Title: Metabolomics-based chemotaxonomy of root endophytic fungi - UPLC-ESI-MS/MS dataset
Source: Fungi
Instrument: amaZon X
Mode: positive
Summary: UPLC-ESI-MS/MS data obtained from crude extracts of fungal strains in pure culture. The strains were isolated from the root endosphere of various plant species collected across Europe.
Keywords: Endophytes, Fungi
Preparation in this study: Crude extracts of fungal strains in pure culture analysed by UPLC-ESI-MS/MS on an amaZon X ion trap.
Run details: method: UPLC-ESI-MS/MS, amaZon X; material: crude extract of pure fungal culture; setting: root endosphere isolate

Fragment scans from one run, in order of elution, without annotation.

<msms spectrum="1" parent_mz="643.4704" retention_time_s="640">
<mzs>627.124 626.445 626.154 625.373 624.386 612.098 608.364 599.250 537.322 500.334 411.131 409.073 272.114 227.209</mzs>
<intensities>15.7 11.5 17.3 70.6 100.0 14.0 10.3 54.2 9.2 9.5 16.4 9.6 11.3 12.0</intensities>
</msms>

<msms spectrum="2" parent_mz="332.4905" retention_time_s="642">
<mzs>315.142 314.085 313.145 287.125 275.148 271.197 270.053 260.866 259.118 243.111 241.282 240.255 207.112 185.013</mzs>
<intensities>6.8 16.4 32.0 5.8 6.8 13.7 5.7 5.8 8.0 7.6 14.6 100.0 5.6 5.6</intensities>
</msms>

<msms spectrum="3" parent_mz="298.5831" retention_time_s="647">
<mzs>281.248 280.061 279.271 269.085 264.959 261.240 255.209 242.210 211.115 180.897 179.926 153.114 151.111 115.995</mzs>
<intensities>28.7 43.2 13.0 100.0 22.8 6.7 10.7 15.6 21.2 25.2 9.6 7.1 43.4 22.1</intensities>
</msms>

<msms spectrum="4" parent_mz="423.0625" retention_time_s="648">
<mzs>405.241 403.148 284.133 283.130 279.085 266.194 265.100 255.144 244.116 225.098 209.074 197.137 173.061 123.128</mzs>
<intensities>35.2 14.4 16.4 100.0 21.8 21.3 77.1 51.7 49.7 59.4 12.7 19.9 19.9 19.0</intensities>
</msms>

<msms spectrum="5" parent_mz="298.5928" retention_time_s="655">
<mzs>280.959 280.146 279.142 268.115 261.209 255.272 253.272 253.120 251.084 223.240 180.121 179.897 158.178 119.990</mzs>
<intensities>20.2 30.3 100.0 45.8 14.8 79.1 10.1 38.7 28.6 23.4 12.2 18.1 48.7 87.3</intensities>
</msms>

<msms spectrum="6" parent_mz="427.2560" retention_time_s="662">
<mzs>410.320 409.268 408.116 407.282 389.238 369.275 309.241 287.128 286.112 285.218 283.109 271.176 269.120 261.029</mzs>
<intensities>31.3 100.0 21.3 86.8 24.1 50.0 42.8 23.4 16.6 26.0 25.0 17.1 25.9 23.0</intensities>
</msms>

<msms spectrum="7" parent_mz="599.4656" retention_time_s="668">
<mzs>583.273 582.345 581.337 580.346 580.090 576.094 563.201 556.188 555.219 511.334 473.238 467.212 429.223 415.129</mzs>
<intensities>13.7 45.3 100.0 8.1 8.5 7.7 10.2 8.6 27.9 8.6 11.2 10.9 8.3 11.4</intensities>
</msms>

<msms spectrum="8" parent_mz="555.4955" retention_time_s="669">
<mzs>539.245 537.241 537.050 511.137 474.367 468.193 467.223 430.378 429.297 423.160 371.183 304.948 222.080 201.022</mzs>
<intensities>29.5 11.2 10.0 21.0 9.7 10.0 17.6 22.0 100.0 8.6 46.6 11.1 9.9 9.1</intensities>
</msms>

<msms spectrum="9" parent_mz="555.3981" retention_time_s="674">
<mzs>539.354 538.369 537.383 536.375 533.096 511.252 491.423 467.237 455.187 429.275 423.102 379.101 371.201 294.144</mzs>
<intensities>100.0 22.6 26.0 41.9 14.1 49.6 15.7 22.6 16.1 19.4 18.0 14.0 45.9 17.3</intensities>
</msms>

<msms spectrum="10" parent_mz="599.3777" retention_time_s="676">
<mzs>595.359 583.365 582.448 581.379 581.135 579.266 556.235 555.240 539.349 537.303 517.328 473.339 415.172 301.248</mzs>
<intensities>15.6 100.0 31.3 18.2 15.1 13.7 12.8 28.4 11.7 13.2 16.5 17.2 29.0 18.5</intensities>
</msms>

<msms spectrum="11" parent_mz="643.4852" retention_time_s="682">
<mzs>641.272 633.067 626.364 625.367 624.330 602.065 600.078 599.229 557.210 555.152 517.255 371.168 301.182 221.103</mzs>
<intensities>17.8 17.5 69.8 100.0 26.4 20.0 20.8 71.1 22.4 27.7 18.2 22.8 15.7 20.0</intensities>
</msms>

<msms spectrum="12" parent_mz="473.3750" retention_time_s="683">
<mzs>457.090 456.247 455.265 454.930 454.278 453.224 437.131 428.395 409.084 376.230 373.146 359.178 351.085 316.064</mzs>
<intensities>39.8 61.9 72.8 56.4 45.1 100.0 46.0 43.8 39.3 39.2 56.1 43.2 55.2 45.4</intensities>
</msms>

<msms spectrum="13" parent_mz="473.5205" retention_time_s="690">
<mzs>463.253 456.250 455.293 454.362 454.091 437.297 429.328 428.284 427.175 426.729 402.136 315.024 305.130 204.054</mzs>
<intensities>12.6 32.9 100.0 35.7 16.4 19.8 13.4 15.0 16.4 15.1 12.3 12.4 22.1 11.2</intensities>
</msms>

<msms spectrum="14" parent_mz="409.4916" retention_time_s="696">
<mzs>391.246 321.209 310.161 309.181 307.201 295.168 268.147 267.156 265.169 263.156 251.169 227.159 213.112 195.102</mzs>
<intensities>25.1 30.5 11.4 52.6 13.4 13.1 20.4 100.0 18.8 10.1 11.3 8.4 31.8 12.0</intensities>
</msms>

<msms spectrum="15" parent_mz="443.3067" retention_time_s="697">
<mzs>426.235 425.301 423.222 408.363 408.155 407.252 277.181 221.085 207.089 206.132 205.141 153.086 149.116 135.086</mzs>
<intensities>20.8 100.0 9.0 8.3 7.9 49.0 21.8 21.9 7.1 7.0 47.2 52.7 9.2 23.1</intensities>
</msms>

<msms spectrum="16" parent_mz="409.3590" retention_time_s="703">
<mzs>391.304 322.142 321.195 310.170 309.149 307.188 295.154 269.162 268.150 267.136 265.124 213.120 209.064 195.097</mzs>
<intensities>12.6 8.3 21.3 7.6 27.0 9.2 12.0 6.6 47.2 100.0 10.4 18.2 7.8 9.2</intensities>
</msms>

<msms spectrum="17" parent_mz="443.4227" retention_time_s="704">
<mzs>427.222 426.341 425.243 424.238 423.293 407.286 407.119 399.257 325.295 311.294 291.175 283.177 261.089 153.044</mzs>
<intensities>19.0 28.5 94.4 27.1 19.1 15.7 19.4 14.8 35.7 59.1 18.4 15.5 100.0 14.7</intensities>
</msms>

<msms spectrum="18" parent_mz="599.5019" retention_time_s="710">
<mzs>583.502 582.294 581.270 580.144 555.225 545.513 493.067 489.289 467.158 450.212 429.262 423.117 415.288 311.231</mzs>
<intensities>18.8 57.4 69.6 26.3 100.0 27.1 27.9 26.0 29.7 20.6 26.3 23.5 23.1 28.8</intensities>
</msms>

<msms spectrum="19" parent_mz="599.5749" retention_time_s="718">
<mzs>583.215 582.511 581.261 565.274 555.261 547.265 526.384 511.208 456.110 413.166 303.289 256.991 255.247 215.086</mzs>
<intensities>100.0 15.2 16.1 62.9 39.0 45.6 11.5 12.7 10.9 19.6 13.5 11.7 12.1 11.5</intensities>
</msms>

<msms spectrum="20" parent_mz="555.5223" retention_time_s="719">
<mzs>539.312 538.499 538.233 537.229 511.215 509.418 491.151 467.153 457.218 412.908 373.171 372.195 300.325 299.928</mzs>
<intensities>37.6 29.1 66.2 100.0 52.8 27.7 24.2 22.9 22.9 23.9 23.0 34.7 23.0 22.2</intensities>
</msms>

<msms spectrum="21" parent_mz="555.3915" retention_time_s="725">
<mzs>539.174 538.421 537.223 536.208 519.362 513.180 511.201 510.112 509.285 467.218 421.246 405.028 371.191 255.108</mzs>
<intensities>73.8 100.0 37.0 48.5 32.2 43.3 94.4 40.4 38.7 32.5 29.6 39.2 68.0 31.0</intensities>
</msms>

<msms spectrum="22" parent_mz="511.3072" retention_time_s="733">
<mzs>495.379 495.146 494.324 493.364 492.237 491.250 477.282 467.174 379.375 377.239 376.331 327.144 303.201 283.068</mzs>
<intensities>24.5 24.3 30.5 31.8 36.9 40.9 25.7 58.3 46.6 100.0 43.5 74.7 33.0 28.4</intensities>
</msms>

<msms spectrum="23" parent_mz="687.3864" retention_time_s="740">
<mzs>685.391 670.390 669.372 668.474 667.356 643.374 640.362 625.254 601.195 600.219 599.215 429.963 355.035 305.201</mzs>
<intensities>56.6 23.6 64.1 42.4 58.2 40.3 20.8 36.8 37.5 100.0 27.2 27.3 25.8 25.2</intensities>
</msms>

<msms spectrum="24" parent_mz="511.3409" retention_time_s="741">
<mzs>495.304 494.243 493.429 493.240 491.320 479.330 469.167 467.256 465.260 409.389 377.058 371.162 369.273 327.189</mzs>
<intensities>34.6 30.5 25.5 50.6 47.3 23.7 34.7 61.6 81.2 26.0 24.4 28.7 23.7 100.0</intensities>
</msms>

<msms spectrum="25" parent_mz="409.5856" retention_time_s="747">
<mzs>392.337 391.262 285.131 270.190 269.156 267.135 265.139 251.145 245.179 225.143 213.096 212.139 211.120 199.114</mzs>
<intensities>5.3 23.2 7.4 12.1 100.0 9.9 6.0 7.4 7.5 8.0 9.1 10.1 62.2 10.0</intensities>
</msms>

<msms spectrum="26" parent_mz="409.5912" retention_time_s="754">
<mzs>391.247 285.167 270.145 269.147 267.160 251.127 225.083 213.105 212.150 211.115 209.096 199.187 195.161 173.157</mzs>
<intensities>22.4 12.8 19.4 100.0 6.0 12.9 5.6 5.8 14.9 49.5 7.7 9.8 6.1 5.6</intensities>
</msms>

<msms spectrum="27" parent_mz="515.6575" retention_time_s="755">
<mzs>492.100 415.180 404.290 372.383 352.222 351.835 351.221 350.729 350.207 349.686 282.115 231.049</mzs>
<intensities>1.1 1.9 3.5 1.6 1.6 1.0 11.0 40.7 100.0 1.6 1.1 1.1</intensities>
</msms>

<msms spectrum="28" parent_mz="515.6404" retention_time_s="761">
<mzs>499.256 498.306 497.299 496.447 480.043 471.204 470.110 469.282 458.394 457.332 439.102 415.195 350.696 350.230</mzs>
<intensities>19.2 23.7 45.8 25.0 14.1 20.8 13.4 20.6 12.9 100.0 25.0 34.8 27.4 65.7</intensities>
</msms>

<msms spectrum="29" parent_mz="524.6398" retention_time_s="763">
<mzs>509.421 509.074 507.183 505.156 487.238 480.351 479.422 479.064 385.194 371.164 369.199 327.167 313.249 283.128</mzs>
<intensities>21.9 21.3 36.9 30.3 28.9 29.5 53.2 21.1 21.7 21.5 25.7 100.0 42.4 45.4</intensities>
</msms>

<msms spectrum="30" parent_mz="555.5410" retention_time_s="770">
<mzs>539.380 537.318 536.282 535.965 513.044 511.284 509.360 503.212 467.162 451.054 449.133 423.210 405.054 345.346</mzs>
<intensities>100.0 30.0 17.6 9.1 9.5 43.9 17.4 15.2 20.7 9.8 18.5 14.1 9.3 9.4</intensities>
</msms>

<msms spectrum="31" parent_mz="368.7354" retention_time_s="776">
<mzs>346.408 301.077 296.179 289.772 285.220 281.022 269.152 247.164 243.186 227.092 213.053 179.022 141.147 107.085</mzs>
<intensities>49.9 43.4 99.4 69.9 49.7 49.5 65.3 81.2 59.9 88.8 100.0 55.5 48.0 61.7</intensities>
</msms>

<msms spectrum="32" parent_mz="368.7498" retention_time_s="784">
<mzs>356.178 349.244 348.110 332.260 324.357 321.234 313.093 310.184 307.106 283.148 279.327 241.167 228.181 227.142</mzs>
<intensities>32.8 77.4 37.5 48.0 51.3 100.0 40.2 43.8 42.6 32.4 28.5 46.1 40.3 50.1</intensities>
</msms>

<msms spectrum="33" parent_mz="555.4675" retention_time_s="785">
<mzs>539.292 537.341 536.086 535.374 534.509 534.144 533.655 514.088 513.155 511.182 497.095 496.094 495.091 371.061</mzs>
<intensities>37.0 78.0 40.8 69.6 49.6 39.8 49.0 42.8 39.1 57.3 100.0 58.5 98.7 56.7</intensities>
</msms>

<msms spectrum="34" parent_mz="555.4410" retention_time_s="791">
<mzs>539.350 538.324 537.326 536.376 535.793 535.128 520.087 511.217 497.074 495.102 327.220 317.084 298.329 216.143</mzs>
<intensities>10.8 60.0 100.0 25.7 9.5 11.4 9.8 34.2 12.5 10.8 16.2 8.4 8.4 10.7</intensities>
</msms>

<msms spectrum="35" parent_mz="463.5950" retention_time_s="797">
<mzs>454.189 447.245 446.326 445.188 444.358 418.254 405.341 377.155 365.064 357.213 356.192 355.169 337.144 323.295</mzs>
<intensities>11.4 9.8 20.2 91.0 13.7 9.3 7.8 7.5 10.0 14.9 30.3 100.0 15.6 7.5</intensities>
</msms>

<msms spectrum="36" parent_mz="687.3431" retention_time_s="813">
<mzs>685.433 669.330 668.424 667.303 649.259 643.276 600.272 581.224 555.184 543.281 523.393 503.210 391.232 245.040</mzs>
<intensities>32.1 30.6 50.1 23.1 23.2 72.5 100.0 27.7 21.1 30.9 35.7 25.0 44.8 20.7</intensities>
</msms>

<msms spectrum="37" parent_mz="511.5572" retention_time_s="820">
<mzs>495.257 493.254 492.251 467.307 467.151 437.220 436.185 435.286 325.241 324.266 284.266 283.242 256.267 177.042</mzs>
<intensities>36.5 65.7 86.3 22.6 33.3 92.7 31.4 55.0 25.1 81.2 23.8 100.0 69.2 31.1</intensities>
</msms>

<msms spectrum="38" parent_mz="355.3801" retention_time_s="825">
<mzs>338.179 337.225 310.242 309.224 295.145 259.128 256.164 255.206 241.152 231.087 227.170 215.158 213.152 187.135</mzs>
<intensities>27.2 78.8 22.5 77.8 36.1 24.6 39.7 100.0 24.6 33.8 34.7 41.0 33.4 31.0</intensities>
</msms>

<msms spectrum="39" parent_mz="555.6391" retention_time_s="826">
<mzs>538.486 537.441 519.356 515.419 511.299 509.417 497.049 493.320 379.292 378.746 378.262 313.059 245.106 175.091</mzs>
<intensities>11.9 6.0 9.2 5.2 14.9 6.2 15.2 11.9 6.7 16.1 100.0 12.8 5.3 5.0</intensities>
</msms>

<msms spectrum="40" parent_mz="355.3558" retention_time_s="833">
<mzs>337.220 309.251 299.065 269.220 267.204 255.144 253.069 241.162 239.082 213.111 187.095 185.139 173.114 145.025</mzs>
<intensities>100.0 84.6 60.3 44.3 65.9 86.0 36.4 42.7 40.6 57.9 95.2 51.1 90.4 51.5</intensities>
</msms>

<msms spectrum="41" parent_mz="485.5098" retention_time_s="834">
<mzs>483.300 482.460 469.283 468.327 467.199 466.363 441.163 439.334 438.273 354.168 315.197 255.161 229.109 217.113</mzs>
<intensities>39.2 35.9 36.3 47.1 100.0 50.0 68.8 36.7 37.8 46.1 59.2 42.6 94.0 30.8</intensities>
</msms>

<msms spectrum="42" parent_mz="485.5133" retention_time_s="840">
<mzs>469.242 468.144 467.523 467.149 466.353 465.747 441.312 439.309 400.910 399.209 354.122 315.169 305.070 281.219</mzs>
<intensities>50.5 39.0 30.7 30.5 98.7 29.5 100.0 57.8 41.1 31.1 45.9 56.9 69.5 31.8</intensities>
</msms>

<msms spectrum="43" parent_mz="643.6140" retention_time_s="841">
<mzs>641.369 627.324 626.240 623.338 600.283 599.309 598.289 597.293 556.169 511.236 493.268 386.143 342.242 315.116</mzs>
<intensities>5.6 5.5 5.3 5.5 7.4 18.5 43.3 100.0 8.1 9.5 5.1 5.2 7.6 4.9</intensities>
</msms>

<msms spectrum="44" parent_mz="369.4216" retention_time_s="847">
<mzs>351.224 333.273 324.199 323.255 309.238 271.216 270.183 269.177 245.093 241.159 229.173 227.127 215.168 187.092</mzs>
<intensities>70.6 22.1 22.2 100.0 48.6 24.1 32.4 64.2 37.4 22.8 34.9 41.2 25.5 31.7</intensities>
</msms>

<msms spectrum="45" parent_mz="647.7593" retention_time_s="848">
<mzs>592.356 591.277 535.296 442.276 441.240 403.246 386.157 385.196 348.153 347.162 329.178 291.115 273.053 235.029</mzs>
<intensities>24.9 44.0 11.3 29.5 100.0 6.4 11.6 49.7 5.1 25.9 19.9 13.5 9.4 14.3</intensities>
</msms>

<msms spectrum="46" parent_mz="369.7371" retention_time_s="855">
<mzs>351.185 324.207 323.253 287.173 270.154 269.208 255.258 245.074 229.160 227.165 203.116 187.187 163.063 136.075</mzs>
<intensities>77.3 26.8 100.0 32.4 38.7 58.1 29.3 39.4 36.3 25.7 28.0 53.8 28.5 24.4</intensities>
</msms>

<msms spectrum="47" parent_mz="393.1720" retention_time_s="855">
<mzs>375.275 321.136 281.159 280.083 279.013 267.085 260.712 260.253 259.794 254.161 253.152 166.977 150.010 149.034</mzs>
<intensities>11.9 7.9 29.7 8.2 49.6 11.1 16.8 8.0 6.1 7.8 30.5 26.7 9.9 100.0</intensities>
</msms>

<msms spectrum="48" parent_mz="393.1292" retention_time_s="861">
<mzs>376.182 375.280 373.196 281.118 279.070 268.139 267.046 260.947 260.730 253.155 166.984 149.958 148.966 113.076</mzs>
<intensities>10.3 30.0 10.1 31.2 85.2 11.6 13.7 10.5 18.1 28.1 32.4 16.5 100.0 17.6</intensities>
</msms>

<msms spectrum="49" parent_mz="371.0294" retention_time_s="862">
<mzs>351.204 323.268 309.243 271.216 270.225 269.156 259.058 258.842 241.090 229.106 213.031 147.008 129.022 111.054</mzs>
<intensities>36.4 53.7 16.2 16.2 20.2 36.1 33.3 26.3 39.3 18.2 17.3 63.6 100.0 43.5</intensities>
</msms>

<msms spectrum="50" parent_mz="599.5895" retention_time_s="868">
<mzs>597.329 583.311 582.576 581.180 580.588 556.264 555.318 537.205 511.168 467.108 449.128 371.169 312.385 176.972</mzs>
<intensities>26.8 25.4 66.8 40.5 30.0 22.4 100.0 30.4 40.3 23.6 31.1 40.5 43.3 22.3</intensities>
</msms>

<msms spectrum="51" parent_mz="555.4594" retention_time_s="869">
<mzs>553.227 551.321 539.287 538.286 511.232 467.193 449.141 432.147 409.143 371.142 327.177 313.164 298.249 283.197</mzs>
<intensities>41.8 28.9 44.7 74.4 100.0 44.9 26.6 28.7 27.7 71.9 62.1 35.2 40.8 27.0</intensities>
</msms>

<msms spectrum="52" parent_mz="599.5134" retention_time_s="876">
<mzs>582.573 581.348 556.232 555.466 555.211 506.478 467.168 432.236 406.159 391.390 371.190 331.091 312.143 264.256</mzs>
<intensities>60.0 38.4 32.1 18.8 100.0 25.3 17.1 35.4 19.3 16.7 35.7 17.1 19.0 18.3</intensities>
</msms>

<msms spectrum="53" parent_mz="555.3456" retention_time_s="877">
<mzs>538.518 537.494 537.277 536.399 511.238 493.229 467.253 371.209 327.133 300.300 299.283 298.293 282.220 271.295</mzs>
<intensities>8.1 7.0 8.0 8.8 12.5 17.2 15.0 12.9 7.3 13.0 27.6 100.0 11.7 7.7</intensities>
</msms>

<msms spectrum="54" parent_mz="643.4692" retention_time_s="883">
<mzs>641.686 641.374 626.224 625.338 624.374 600.221 599.186 559.277 502.772 463.182 449.126 393.374 287.082 283.223</mzs>
<intensities>17.2 49.2 26.2 94.3 20.3 46.3 100.0 17.2 20.2 16.5 24.6 21.7 25.6 23.2</intensities>
</msms>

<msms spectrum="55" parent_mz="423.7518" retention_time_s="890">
<mzs>405.302 393.225 392.222 391.281 307.192 303.137 281.179 267.103 266.157 265.105 259.146 237.098 171.078 155.102</mzs>
<intensities>6.6 6.8 27.1 100.0 12.6 7.9 11.4 8.1 8.7 14.8 27.7 6.7 8.1 38.4</intensities>
</msms>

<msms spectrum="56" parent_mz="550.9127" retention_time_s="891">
<mzs>535.416 535.207 534.464 534.181 533.260 532.968 506.239 505.369 493.324 465.292 425.136 299.316 298.306 219.991</mzs>
<intensities>4.7 10.2 3.4 3.5 17.8 2.3 5.0 3.0 3.1 3.9 10.5 21.4 100.0 3.7</intensities>
</msms>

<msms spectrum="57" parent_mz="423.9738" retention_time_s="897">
<mzs>407.182 405.265 392.275 391.292 379.173 377.162 357.139 321.094 265.159 259.020 247.071 211.092 195.057 155.128</mzs>
<intensities>48.0 25.6 26.3 100.0 13.9 27.8 44.0 15.0 14.1 17.2 14.1 18.5 31.4 37.7</intensities>
</msms>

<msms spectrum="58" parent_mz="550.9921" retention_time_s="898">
<mzs>535.319 534.229 533.224 531.330 515.307 467.196 466.216 465.199 425.204 393.193 343.137 299.303 298.341 287.084</mzs>
<intensities>11.9 32.6 100.0 8.5 6.7 10.5 9.7 42.1 19.9 16.1 13.2 18.4 95.4 12.2</intensities>
</msms>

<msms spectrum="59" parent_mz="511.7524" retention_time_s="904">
<mzs>495.303 494.115 493.255 467.171 465.422 465.092 457.160 327.108 303.066 284.081 283.069 256.320 243.147 221.044</mzs>
<intensities>22.4 20.0 35.6 100.0 64.6 42.0 17.1 72.1 17.2 24.4 67.2 19.4 26.4 23.7</intensities>
</msms>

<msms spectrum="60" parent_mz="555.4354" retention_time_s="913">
<mzs>539.201 537.243 536.770 536.347 531.834 525.161 511.236 493.216 467.184 466.024 449.098 408.018 371.168 327.137</mzs>
<intensities>19.2 23.9 13.7 17.5 13.1 13.3 100.0 23.2 17.7 11.9 13.6 19.3 38.3 33.9</intensities>
</msms>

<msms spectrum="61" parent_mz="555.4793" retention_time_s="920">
<mzs>553.278 539.277 537.283 511.176 495.283 493.296 467.300 455.346 407.993 405.187 371.124 328.190 327.168 221.981</mzs>
<intensities>37.1 30.8 30.0 100.0 25.0 34.4 26.3 24.3 52.6 39.1 46.7 27.2 43.5 23.2</intensities>
</msms>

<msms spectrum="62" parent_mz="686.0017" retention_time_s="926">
<mzs>684.286 670.305 669.310 643.177 599.369 599.230 594.709 570.585 537.147 441.337 403.187 398.240 355.866 263.147</mzs>
<intensities>20.5 23.1 30.6 37.9 22.6 100.0 20.7 16.4 27.3 22.6 33.5 21.9 15.2 22.0</intensities>
</msms>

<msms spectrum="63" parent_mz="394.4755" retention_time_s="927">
<mzs>377.263 324.234 323.270 322.251 309.238 308.207 282.128 269.113 268.165 267.145 251.175 170.035 135.128 134.092</mzs>
<intensities>2.6 5.7 31.2 26.5 2.0 4.5 3.8 5.7 12.5 3.9 2.1 2.2 5.9 100.0</intensities>
</msms>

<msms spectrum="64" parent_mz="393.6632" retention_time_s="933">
<mzs>375.247 335.261 309.202 270.110 269.146 268.153 267.147 265.105 253.087 251.141 227.161 211.152 199.047 173.104</mzs>
<intensities>6.4 16.1 8.6 6.4 35.5 100.0 23.5 3.5 4.2 6.8 5.2 8.3 7.9 3.8</intensities>
</msms>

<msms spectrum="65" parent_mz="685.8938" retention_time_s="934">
<mzs>670.485 667.611 646.458 625.173 599.241 405.178 349.022 287.147</mzs>
<intensities>6.4 3.0 11.5 3.2 60.3 100.0 19.3 15.6</intensities>
</msms>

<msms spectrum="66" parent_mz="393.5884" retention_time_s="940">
<mzs>336.205 335.246 323.188 309.231 283.160 270.148 269.145 268.155 267.167 251.128 211.136 199.178 195.058 134.080</mzs>
<intensities>3.9 15.5 4.1 3.6 5.2 5.4 41.9 100.0 21.9 8.8 9.0 7.4 4.4 3.9</intensities>
</msms>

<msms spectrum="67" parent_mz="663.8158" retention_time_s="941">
<mzs>659.208 609.314 608.292 607.343 553.336 553.108 552.284 551.331 512.264 511.269 497.182 496.255 495.301 489.411</mzs>
<intensities>1.6 3.9 29.1 100.0 2.8 2.5 31.5 79.2 1.2 2.2 2.9 15.4 26.4 1.0</intensities>
</msms>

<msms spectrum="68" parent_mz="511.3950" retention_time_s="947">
<mzs>509.345 494.484 493.197 467.289 465.286 423.213 405.991 379.088 361.144 327.160 303.107 283.105 256.217 255.174</mzs>
<intensities>22.7 21.5 41.6 62.2 51.5 26.4 22.6 27.8 25.6 100.0 40.9 75.7 33.6 22.6</intensities>
</msms>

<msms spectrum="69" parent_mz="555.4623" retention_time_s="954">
<mzs>538.396 512.248 511.223 509.255 493.221 467.213 449.232 423.159 408.031 406.011 371.090 347.165 327.122 261.115</mzs>
<intensities>13.0 26.0 100.0 12.5 19.3 10.3 23.7 14.5 15.4 16.4 18.7 11.0 18.3 10.1</intensities>
</msms>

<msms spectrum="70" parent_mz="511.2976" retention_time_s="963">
<mzs>495.296 494.418 493.129 468.197 467.224 465.268 451.322 423.131 335.221 327.099 303.072 283.166 274.149 259.107</mzs>
<intensities>25.4 17.0 20.0 19.9 37.6 33.7 14.0 21.5 19.6 50.9 15.5 100.0 20.2 21.4</intensities>
</msms>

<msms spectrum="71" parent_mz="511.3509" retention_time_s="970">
<mzs>509.331 495.371 494.368 493.353 468.212 467.218 465.404 465.218 423.161 327.085 305.159 303.097 284.099 283.108</mzs>
<intensities>41.6 54.1 19.7 48.9 33.8 100.0 19.8 30.6 36.4 46.7 21.1 46.9 19.2 64.0</intensities>
</msms>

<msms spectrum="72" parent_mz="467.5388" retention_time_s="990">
<mzs>451.325 448.946 444.203 423.196 421.184 409.323 399.252 392.185 354.903 339.193 283.143 259.014 242.921 239.095</mzs>
<intensities>56.9 20.8 29.2 26.7 41.0 26.3 21.6 21.4 28.8 25.6 61.3 42.6 37.5 100.0</intensities>
</msms>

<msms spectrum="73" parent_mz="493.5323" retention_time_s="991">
<mzs>475.485 447.190 434.379 410.081 383.272 382.241 381.250 337.166 294.147 286.948 270.079 269.085 191.024</mzs>
<intensities>1.2 1.1 1.2 1.3 1.4 17.2 100.0 1.2 1.0 1.4 1.6 15.2 1.6</intensities>
</msms>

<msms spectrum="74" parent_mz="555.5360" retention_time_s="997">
<mzs>540.309 539.127 538.209 537.331 513.229 511.226 471.240 387.869 379.226 328.237 327.119 300.178 265.307 221.138</mzs>
<intensities>26.6 53.3 23.5 22.7 28.9 100.0 27.3 39.7 30.0 26.6 41.9 38.2 22.0 21.7</intensities>
</msms>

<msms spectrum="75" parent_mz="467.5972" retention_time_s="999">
<mzs>451.276 449.264 423.194 421.369 421.167 413.266 409.313 355.022 300.165 283.148 259.092 239.083 215.011 198.981</mzs>
<intensities>100.0 40.3 73.2 35.1 49.1 42.1 41.5 30.5 31.9 94.7 50.8 89.9 32.7 31.0</intensities>
</msms>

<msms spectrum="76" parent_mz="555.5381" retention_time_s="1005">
<mzs>537.436 537.243 511.186 509.525 499.272 493.174 450.177 449.191 423.128 408.058 405.241 387.116 371.126 327.155</mzs>
<intensities>15.9 17.6 100.0 15.7 13.8 18.7 14.6 35.0 20.3 45.8 19.1 15.4 22.8 37.6</intensities>
</msms>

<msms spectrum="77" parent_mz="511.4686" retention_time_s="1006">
<mzs>507.318 495.263 493.356 492.365 468.185 467.199 465.260 439.428 423.215 327.135 303.057 284.121 283.179 256.296</mzs>
<intensities>74.0 65.3 31.3 32.8 33.8 90.0 64.0 30.9 32.3 60.7 33.7 38.4 100.0 38.0</intensities>
</msms>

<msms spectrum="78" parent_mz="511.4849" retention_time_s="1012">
<mzs>495.310 494.656 493.329 468.173 467.219 465.284 423.156 405.159 327.227 317.113 303.125 285.147 284.141 283.167</mzs>
<intensities>45.1 13.7 27.2 14.6 44.9 33.9 12.8 17.2 45.4 13.3 20.3 12.1 16.2 100.0</intensities>
</msms>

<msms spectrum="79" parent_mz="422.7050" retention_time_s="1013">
<mzs>377.263 364.256 352.176 351.245 350.294 337.234 336.256 323.212 322.248 296.246 195.077 148.080 134.080 120.115</mzs>
<intensities>6.8 6.0 2.1 6.5 8.5 25.6 100.0 5.1 7.0 3.6 5.0 11.2 14.6 2.7</intensities>
</msms>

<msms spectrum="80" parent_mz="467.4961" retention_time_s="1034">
<mzs>451.280 423.133 422.381 421.276 409.193 355.064 339.166 311.089 283.160 258.992 240.120 239.123 177.142 147.165</mzs>
<intensities>81.3 53.3 48.0 74.0 27.5 43.9 40.8 38.3 88.8 29.5 36.8 100.0 30.6 30.3</intensities>
</msms>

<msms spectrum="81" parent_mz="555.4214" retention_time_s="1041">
<mzs>539.396 537.218 536.948 512.187 511.190 450.228 409.052 408.071 405.143 371.147 351.845 327.185 315.201 235.208</mzs>
<intensities>11.1 12.5 10.1 12.5 100.0 11.8 17.3 22.8 17.0 9.7 10.5 21.7 10.5 15.1</intensities>
</msms>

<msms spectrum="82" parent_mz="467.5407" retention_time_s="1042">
<mzs>451.284 449.359 426.522 423.124 422.385 421.318 405.258 379.086 355.026 283.104 258.982 239.085 185.094 149.115</mzs>
<intensities>98.7 24.3 28.0 42.7 44.5 81.0 24.1 28.5 43.5 75.1 58.8 100.0 29.3 22.5</intensities>
</msms>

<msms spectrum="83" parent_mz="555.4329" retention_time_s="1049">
<mzs>553.352 553.184 539.381 538.449 537.223 511.148 509.161 493.243 407.931 405.091 371.110 327.149 287.132 273.087</mzs>
<intensities>24.7 30.0 33.2 28.1 60.5 100.0 30.5 35.0 70.3 30.4 30.0 29.3 54.9 26.4</intensities>
</msms>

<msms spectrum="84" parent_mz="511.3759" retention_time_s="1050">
<mzs>509.329 507.255 495.284 493.250 467.125 465.194 423.167 345.116 344.085 327.154 317.131 303.148 283.125 273.033</mzs>
<intensities>27.3 74.9 49.0 42.1 74.8 34.5 18.8 24.8 19.7 100.0 17.0 23.5 73.2 17.1</intensities>
</msms>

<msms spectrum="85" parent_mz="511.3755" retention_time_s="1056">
<mzs>507.209 496.290 495.179 493.388 469.176 467.177 465.416 449.221 423.153 379.105 371.300 327.115 283.122 221.147</mzs>
<intensities>30.5 24.1 57.2 27.2 23.8 82.6 30.0 30.0 23.2 24.6 23.5 100.0 79.5 26.5</intensities>
</msms>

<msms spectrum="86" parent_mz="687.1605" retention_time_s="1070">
<mzs>669.378 668.653 643.345 555.164 432.008 431.009 429.993 429.032 364.786 362.278 357.023 356.052 355.044 303.165</mzs>
<intensities>6.0 19.4 10.7 7.7 13.7 57.5 85.0 100.0 6.2 7.8 10.5 23.8 20.1 6.1</intensities>
</msms>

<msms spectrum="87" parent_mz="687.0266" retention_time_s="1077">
<mzs>669.529 668.654 666.595 643.212 599.353 432.031 431.023 430.044 429.028 361.997 360.908 356.048 355.012 269.013</mzs>
<intensities>7.6 27.7 6.7 13.3 7.0 15.0 63.2 100.0 48.5 8.0 10.0 22.9 14.7 9.2</intensities>
</msms>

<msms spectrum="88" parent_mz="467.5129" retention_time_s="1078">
<mzs>465.771 464.163 463.707 463.167 462.817 462.539 447.789 445.237 431.235 423.144 387.286 339.156 337.122 283.140</mzs>
<intensities>43.2 100.0 67.5 70.8 46.2 44.0 55.7 52.4 42.0 69.5 42.0 93.1 46.2 55.1</intensities>
</msms>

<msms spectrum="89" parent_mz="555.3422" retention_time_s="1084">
<mzs>550.010 545.213 544.765 538.952 536.385 512.113 511.193 476.554 449.188 347.072 305.804 280.948 273.043 221.992</mzs>
<intensities>27.1 28.1 35.4 29.4 33.2 37.8 100.0 33.5 41.7 39.8 27.6 27.1 50.8 49.5</intensities>
</msms>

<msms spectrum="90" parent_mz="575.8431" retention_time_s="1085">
<mzs>556.466 555.888 552.223 533.186 501.327 414.861 393.114 319.219 314.252 313.251 263.252 239.104 229.143 175.138</mzs>
<intensities>37.2 26.2 65.0 38.5 37.6 29.3 25.7 64.7 30.9 100.0 47.9 32.2 26.5 26.8</intensities>
</msms>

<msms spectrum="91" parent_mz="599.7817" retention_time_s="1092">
<mzs>581.829 580.436 577.655 576.004 575.142 545.446 544.419 543.441 527.501 525.459 513.234 433.337 350.371 331.108</mzs>
<intensities>64.9 100.0 52.2 57.1 53.1 51.4 71.1 53.8 69.7 89.6 47.0 70.9 60.5 44.4</intensities>
</msms>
